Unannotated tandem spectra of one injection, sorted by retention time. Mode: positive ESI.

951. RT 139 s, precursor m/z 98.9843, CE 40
[57.9351, 6] [98.9843, 100]

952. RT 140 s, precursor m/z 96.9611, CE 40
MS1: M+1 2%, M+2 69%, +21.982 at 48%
[55.9347, 100]

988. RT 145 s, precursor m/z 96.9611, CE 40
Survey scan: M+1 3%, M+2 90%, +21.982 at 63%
[55.9348, 100] [69.0337, 3]

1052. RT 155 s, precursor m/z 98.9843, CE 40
[57.9351, 6] [98.9843, 100]

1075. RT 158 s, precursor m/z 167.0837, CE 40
[104.0577, 9] [120.0810, 14] [121.0842, 100] [132.0526, 3]

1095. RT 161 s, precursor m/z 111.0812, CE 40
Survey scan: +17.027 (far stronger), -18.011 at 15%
[57.0523, 6] [97.0077, 5] [101.0694, 35] [106.0041, 5] [111.0812, 100]

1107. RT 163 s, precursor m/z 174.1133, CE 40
[51.9402, 7] [55.9347, 15] [56.9351, 6] [72.9371, 7] [90.9478, 6] [96.9377, 4] [105.9348, 7] [110.0778, 8] [113.9639, 12] [114.9482, 5] [119.9511, 8] [123.9454, 11] [124.9459, 6] [127.1044, 100] [128.1077, 11] [128.9508, 10] [129.9507, 7] [131.9744, 8] [132.9588, 21] [146.9615, 11] [147.9640, 9] [163.9773, 12]

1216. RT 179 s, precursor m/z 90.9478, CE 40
[57.9351, 4] [59.9306, 6] [60.9384, 4] [72.9373, 100] [85.0438, 3] [90.9479, 58]

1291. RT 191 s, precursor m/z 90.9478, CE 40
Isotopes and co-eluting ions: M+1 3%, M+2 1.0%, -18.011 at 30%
[59.9305, 5] [72.9372, 100] [77.9409, 5] [90.9478, 48]

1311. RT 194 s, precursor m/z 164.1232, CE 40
[55.9347, 100] [71.9294, 24] [72.9372, 25] [73.9450, 14] [74.9528, 5] [89.9400, 9] [90.9478, 40] [91.9556, 17] [104.9634, 5] [105.9349, 89] [107.9504, 9] [108.9584, 8] [118.9427, 9] [119.9505, 8] [123.9454, 87] [125.9611, 10] [134.0903, 5] [136.1060, 21] [136.9532, 14] [137.1123, 22] [149.9612, 15] [164.1233, 60]

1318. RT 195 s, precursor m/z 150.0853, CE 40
[55.9347, 18] [71.9294, 4] [72.9372, 5] [90.9478, 8] [94.0731, 5] [95.0794, 6] [105.9348, 9] [122.0904, 100] [123.9455, 14] [150.0853, 37]

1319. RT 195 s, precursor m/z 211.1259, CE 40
[122.0904, 8] [123.0934, 17] [124.1000, 9] [137.1089, 4] [138.1156, 4] [148.1011, 5] [149.0795, 5] [149.1092, 15] [150.0844, 16] [150.1157, 5] [151.0885, 64] [152.0949, 30] [164.1203, 7] [165.1266, 6] [174.0825, 5] [175.0889, 4] [192.0931, 32] [193.0994, 100] [194.1057, 43]

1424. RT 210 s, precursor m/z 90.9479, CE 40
[59.9305, 6] [60.9383, 4] [72.9373, 100] [77.9410, 3] [90.9478, 58]

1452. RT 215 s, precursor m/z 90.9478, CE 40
[59.9305, 7] [60.9384, 4] [72.9372, 100] [77.9409, 4] [90.9478, 61]

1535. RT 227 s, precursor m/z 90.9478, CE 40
[59.9305, 14] [72.9372, 100] [77.9409, 3] [90.9477, 52]

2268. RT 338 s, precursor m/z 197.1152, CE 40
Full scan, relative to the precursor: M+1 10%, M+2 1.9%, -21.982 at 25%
[67.0545, 4] [69.0698, 2] [95.0857, 2] [109.1013, 7] [129.1677, 3] [133.1013, 4] [139.0754, 3] [168.9805, 8] [187.9353, 3] [197.1152, 100]

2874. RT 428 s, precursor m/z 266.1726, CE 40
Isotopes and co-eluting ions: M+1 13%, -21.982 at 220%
[249.1850, 1] [266.1728, 100]

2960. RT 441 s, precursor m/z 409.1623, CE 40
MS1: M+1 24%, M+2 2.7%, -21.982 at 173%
[409.0987, 1] [409.1110, 1] [409.1621, 100] [409.2132, 1] [409.2260, 1]

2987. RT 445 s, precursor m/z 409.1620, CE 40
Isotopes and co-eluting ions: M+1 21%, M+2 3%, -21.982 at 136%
[409.0974, 1] [409.1620, 100]

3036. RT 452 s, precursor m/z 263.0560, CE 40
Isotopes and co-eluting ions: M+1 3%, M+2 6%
[54.9379, 4] [66.0615, 4] [67.0544, 6] [81.0701, 5] [88.0217, 6] [95.0857, 4] [100.9905, 3] [109.1013, 5] [119.9938, 6] [147.9921, 3] [174.1279, 8] [195.2168, 3] [219.0172, 3] [219.0920, 4] [235.0868, 6] [263.0562, 100]

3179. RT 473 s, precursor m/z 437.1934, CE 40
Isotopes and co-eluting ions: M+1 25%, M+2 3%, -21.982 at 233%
[303.1208, 1] [437.1935, 100]

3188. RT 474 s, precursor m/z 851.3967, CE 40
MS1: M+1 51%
[437.1939, 100]

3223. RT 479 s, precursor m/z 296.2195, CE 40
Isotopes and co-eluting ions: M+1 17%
[74.0526, 1] [74.0553, 1] [81.0699, 1] [264.1929, 1] [279.2321, 1] [296.2194, 100]

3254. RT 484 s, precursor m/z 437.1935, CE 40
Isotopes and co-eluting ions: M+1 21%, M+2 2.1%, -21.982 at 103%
[303.1200, 5] [437.1934, 100]

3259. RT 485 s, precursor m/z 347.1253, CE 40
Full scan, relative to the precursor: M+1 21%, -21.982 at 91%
[347.1254, 100] [347.1772, 1]

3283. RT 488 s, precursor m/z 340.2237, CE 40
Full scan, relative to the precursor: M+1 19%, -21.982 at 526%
[85.0535, 1] [85.0565, 1] [340.2238, 100]

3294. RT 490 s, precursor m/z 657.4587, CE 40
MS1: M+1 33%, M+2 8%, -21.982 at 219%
[340.2237, 100] [358.2344, 14]

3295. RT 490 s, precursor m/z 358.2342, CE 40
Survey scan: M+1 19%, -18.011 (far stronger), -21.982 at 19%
[52.0534, 69] [63.0744, 56] [72.0447, 51] [75.8893, 55] [79.9959, 50] [81.0250, 54] [106.0550, 60] [140.8769, 60] [216.1700, 57] [302.9342, 75] [302.9508, 82] [340.2246, 61] [346.2198, 100] [355.7308, 65]

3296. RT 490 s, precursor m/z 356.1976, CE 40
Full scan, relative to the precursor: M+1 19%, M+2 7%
[324.2494, 11] [342.2607, 100]

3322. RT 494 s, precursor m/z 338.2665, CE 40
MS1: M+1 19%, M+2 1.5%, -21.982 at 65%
[338.0761, 1] [338.2664, 100] [338.3418, 1]

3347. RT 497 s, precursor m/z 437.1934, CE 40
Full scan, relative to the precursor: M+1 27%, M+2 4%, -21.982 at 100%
[303.1203, 3] [437.1933, 100]

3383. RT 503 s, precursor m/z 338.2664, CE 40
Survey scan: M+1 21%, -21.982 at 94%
[338.2177, 1] [338.2391, 12] [338.2662, 100] [338.3134, 1] [338.3423, 1]

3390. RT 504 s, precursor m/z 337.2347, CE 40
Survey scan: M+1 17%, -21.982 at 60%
[243.1446, 1] [337.2349, 100]

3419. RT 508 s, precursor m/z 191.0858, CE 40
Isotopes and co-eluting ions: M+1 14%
[165.0701, 3] [189.0702, 7] [191.0858, 100]

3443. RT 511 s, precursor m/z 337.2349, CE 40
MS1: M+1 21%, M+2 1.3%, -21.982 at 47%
[337.1870, 1] [337.2350, 100] [337.2729, 1] [337.2828, 1]

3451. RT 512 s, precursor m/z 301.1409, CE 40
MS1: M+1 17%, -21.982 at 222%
[245.0788, 3] [301.1411, 100]

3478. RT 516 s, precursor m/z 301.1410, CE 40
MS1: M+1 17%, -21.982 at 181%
[245.0787, 1] [301.1412, 100]

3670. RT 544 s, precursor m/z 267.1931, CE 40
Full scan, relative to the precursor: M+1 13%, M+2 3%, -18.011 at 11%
[50.9309, 5] [55.0546, 5] [57.0703, 6] [58.9549, 4] [67.0546, 9] [69.0700, 10] [81.0701, 16] [86.0820, 4] [91.0655, 4] [95.0858, 16] [98.9845, 11] [109.1013, 11] [155.1444, 6] [174.1281, 11] [240.0999, 9] [267.1935, 100]

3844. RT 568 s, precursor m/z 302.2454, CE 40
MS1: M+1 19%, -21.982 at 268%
[302.1450, 1] [302.2049, 1] [302.2453, 100] [302.2859, 1]

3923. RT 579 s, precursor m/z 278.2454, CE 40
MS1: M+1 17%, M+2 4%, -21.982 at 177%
[59.9317, 1] [148.8893, 1] [202.2353, 1] [226.0782, 1] [278.2455, 100]

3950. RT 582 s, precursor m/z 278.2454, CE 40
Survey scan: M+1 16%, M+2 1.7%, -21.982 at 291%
[98.1086, 10] [115.1078, 9] [278.2457, 100]

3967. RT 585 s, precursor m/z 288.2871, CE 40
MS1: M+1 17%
[72.0698, 1] [288.2875, 100]

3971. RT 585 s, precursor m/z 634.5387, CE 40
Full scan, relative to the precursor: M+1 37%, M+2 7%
[304.2613, 31] [353.2664, 100]

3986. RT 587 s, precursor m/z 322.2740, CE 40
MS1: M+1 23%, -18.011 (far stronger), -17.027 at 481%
[70.9301, 30] [71.0540, 31] [77.9164, 36] [81.0700, 55] [95.0492, 41] [107.9452, 34] [121.1013, 48] [209.1499, 38] [217.8670, 36] [230.2811, 38] [245.8627, 37] [286.9092, 41] [301.2627, 38] [322.2716, 100]

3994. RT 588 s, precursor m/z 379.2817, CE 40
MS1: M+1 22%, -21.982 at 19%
[379.2817, 100]

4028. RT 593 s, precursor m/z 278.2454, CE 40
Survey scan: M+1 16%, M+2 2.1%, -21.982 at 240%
[57.9909, 2] [59.9817, 3] [67.0548, 2] [84.8653, 2] [95.0858, 4] [125.8313, 2] [133.0678, 3] [137.0471, 3] [198.0729, 3] [261.2215, 3] [278.2455, 100]

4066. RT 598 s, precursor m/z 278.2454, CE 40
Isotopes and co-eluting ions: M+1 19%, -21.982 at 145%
[54.9996, 2] [83.0712, 2] [95.0857, 3] [137.0961, 2] [139.1301, 2] [237.7917, 2] [243.2108, 3] [250.0589, 2] [278.2454, 100]

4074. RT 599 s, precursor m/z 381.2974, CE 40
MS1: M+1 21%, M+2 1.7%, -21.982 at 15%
[107.1045, 1] [381.2973, 100]

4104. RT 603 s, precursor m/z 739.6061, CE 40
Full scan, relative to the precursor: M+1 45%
[381.2975, 100]

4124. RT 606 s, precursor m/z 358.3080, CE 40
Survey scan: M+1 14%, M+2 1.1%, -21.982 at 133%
[358.3080, 100] [358.3500, 1] [358.3669, 3]

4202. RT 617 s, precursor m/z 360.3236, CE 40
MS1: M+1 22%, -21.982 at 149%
[90.0785, 1] [360.3237, 100]

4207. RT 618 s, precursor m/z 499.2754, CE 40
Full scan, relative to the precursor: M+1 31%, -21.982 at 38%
[55.4734, 3] [55.4751, 2] [302.9387, 1] [499.2753, 100]

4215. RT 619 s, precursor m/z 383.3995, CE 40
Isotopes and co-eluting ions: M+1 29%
[69.0702, 39] [78.0266, 31] [120.0267, 30] [142.1084, 35] [155.1591, 39] [173.8783, 42] [186.2390, 37] [246.1702, 38] [266.1298, 38] [345.7785, 39] [354.9467, 35] [355.2131, 100]

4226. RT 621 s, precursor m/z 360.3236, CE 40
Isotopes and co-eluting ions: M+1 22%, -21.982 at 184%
[85.8796, 1] [348.7497, 1] [360.3238, 100]

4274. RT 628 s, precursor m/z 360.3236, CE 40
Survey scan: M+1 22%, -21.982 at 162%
[89.0598, 1] [90.0786, 1] [90.0814, 1] [91.0544, 1] [110.9086, 1] [111.9460, 1] [264.8059, 1] [360.3236, 100]

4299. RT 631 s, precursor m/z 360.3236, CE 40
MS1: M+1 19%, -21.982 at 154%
[64.9133, 1] [89.0598, 1] [91.0543, 1] [111.0757, 1] [166.1400, 1] [181.0448, 1] [194.9373, 1] [288.7714, 1] [309.2849, 1] [360.3236, 100]

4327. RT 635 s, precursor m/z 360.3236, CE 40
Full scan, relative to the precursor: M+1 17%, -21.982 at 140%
[51.0737, 1] [63.0672, 1] [67.0639, 1] [89.0597, 1] [90.0786, 1] [90.0813, 1] [91.0544, 1] [163.0756, 1] [192.1354, 1] [232.9284, 1] [285.1627, 1] [360.3237, 100]

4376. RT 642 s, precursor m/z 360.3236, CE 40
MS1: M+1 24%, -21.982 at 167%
[70.0489, 1] [89.0597, 2] [91.0544, 2] [211.0943, 1] [234.0327, 1] [246.7435, 1] [264.0804, 1] [360.3238, 100]

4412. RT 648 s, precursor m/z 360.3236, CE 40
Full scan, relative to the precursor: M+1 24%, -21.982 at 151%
[69.0576, 1] [69.9455, 1] [83.0354, 1] [89.0598, 2] [91.0544, 3] [129.9527, 1] [148.9505, 1] [154.0556, 1] [208.2198, 1] [208.9267, 1] [268.2994, 1] [360.3237, 100]

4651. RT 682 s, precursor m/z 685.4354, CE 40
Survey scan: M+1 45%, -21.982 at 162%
[670.4165, 1] [685.4349, 100]

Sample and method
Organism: Mus musculus
MS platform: Thermo Q Exactive HF hybrid Orbitrap
Study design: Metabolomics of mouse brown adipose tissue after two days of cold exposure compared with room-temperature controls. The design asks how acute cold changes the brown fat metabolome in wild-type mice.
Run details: genotype: wild type; method: positive mode, BEH C18; treatment: room temperature control 23 C; material: brown adipose tissue; time: 2 days
Dataset: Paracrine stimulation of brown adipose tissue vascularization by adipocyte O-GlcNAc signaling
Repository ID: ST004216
